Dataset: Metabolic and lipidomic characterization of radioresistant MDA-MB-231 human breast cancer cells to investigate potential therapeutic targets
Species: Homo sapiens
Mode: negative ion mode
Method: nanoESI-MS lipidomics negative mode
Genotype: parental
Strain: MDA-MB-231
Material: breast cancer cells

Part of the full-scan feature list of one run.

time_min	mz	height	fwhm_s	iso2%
1.32	562.0	7.9e3	11	-
1.32	563.8	9.1e3	4	-
1.32	863.6	6.4e3	4	-
1.32	509.1	5.9e3	6	-
1.33	561.1	7.6e3	11	-
1.33	610.1	5.8e3	10	-
1.33	818.4	5.7e3	13	-
1.33	584.7	1.1e4	3	-
1.33	565.5	8.7e3	2	-
1.33	760.4	7.4e3	1	-
1.34	609.2	6.0e3	6	-
1.34	561.2	7.5e3	6	-
1.34	566.0	7.0e3	6	-
1.34	787.0	6.8e3	1	-
1.34	563.0	1.8e4	4	-
1.34	535.3	9.8e3	2	-
1.34	560.7	6.1e3	2	-
1.34	535.0	1.1e4	11	-
1.34	863.5	6.0e3	6	-
1.35	594.1	1.0e4	6	-
1.35	887.6	6.4e3	5	-
1.36	760.3	8.7e3	12	-
1.36	885.7	8.5e3	5	-
1.36	578.2	5.7e3	5	-
1.36	562.4	8.3e3	4	-
1.36	788.3	8.0e3	2	-
1.36	787.1	6.8e3	7	-
1.36	561.6	6.2e3	4	-
1.37	562.8	1.4e4	1	-
1.37	587.0	7.3e3	7	-
1.37	594.1	1.0e4	16	-
1.37	560.9	7.8e3	7	-
1.37	563.8	8.4e3	1	-
1.37	558.9	6.3e3	9	-
1.37	568.2	5.7e3	9	-
1.37	537.0	1.2e4	7	-
1.38	564.2	1.1e4	11	-
1.38	564.7	9.2e3	10	-
1.38	788.0	8.2e3	1	-
1.38	785.3	5.9e3	6	-
1.39	785.5	7.7e3	1	-
1.39	558.9	6.0e3	14	-
1.39	760.1	6.6e3	1	-
1.39	586.3	8.2e3	5	-
1.40	582.7	6.1e3	11	-
1.40	760.4	7.7e3	10	-
1.40	786.3	1.1e4	5	-
1.40	584.2	7.6e3	4	-
1.40	594.4	9.4e3	3	-
1.40	609.5	5.8e3	5	-
1.41	887.6	6.6e3	3	-
1.41	564.2	1.1e4	10	-
1.41	787.1	8.0e3	13	-
1.41	566.0	7.2e3	7	-
1.42	535.1	1.1e4	9	-
1.42	609.0	6.1e3	9	-
1.42	586.1	5.7e3	2	-
1.43	563.7	7.8e3	3	-
1.43	786.8	6.6e3	1	-
1.43	536.1	6.5e3	6	-
1.43	863.7	6.3e3	7	-
1.44	760.1	8.0e3	4	-
1.44	587.0	7.1e3	7	-
1.45	562.1	8.7e3	10	-
1.45	584.1	7.9e3	6	-
1.45	564.6	8.1e3	2	-
1.45	596.4	6.2e3	4	-
1.45	595.1	5.9e3	9	-
1.45	788.5	9.3e3	7	-
1.45	747.6	6.3e3	7	-
1.45	608.2	5.9e3	17	-
1.45	566.2	7.8e3	9	-
1.45	785.3	6.1e3	6	-
1.46	585.2	1.1e4	4	-
1.46	760.5	8.5e3	10	26
1.46	561.0	7.6e3	14	-
1.46	559.3	6.1e3	2	-
1.46	584.9	1.2e4	14	-
1.46	586.8	7.2e3	5	-
1.46	538.2	5.6e3	14	-
1.46	536.1	6.0e3	8	-
1.47	786.7	9.0e3	2	-
1.47	786.2	1.1e4	4	-
1.47	835.6	5.7e3	7	-
1.47	610.3	5.9e3	16	-
1.47	585.9	6.1e3	11	-
1.48	564.1	1.1e4	12	-
1.48	785.6	8.9e3	1	-
1.48	608.9	6.2e3	14	-
1.48	568.2	5.8e3	11	-
1.48	595.2	5.6e3	13	-
1.48	788.2	9.1e3	2	-
1.49	536.9	1.2e4	3	-
1.49	587.2	7.6e3	3	-
1.49	578.1	6.7e3	3	-
1.49	887.6	6.7e3	6	-
1.49	566.0	7.9e3	5	-
1.49	608.5	6.4e3	20	-
1.50	561.4	6.4e3	3	-
1.50	807.8	6.4e3	9	-
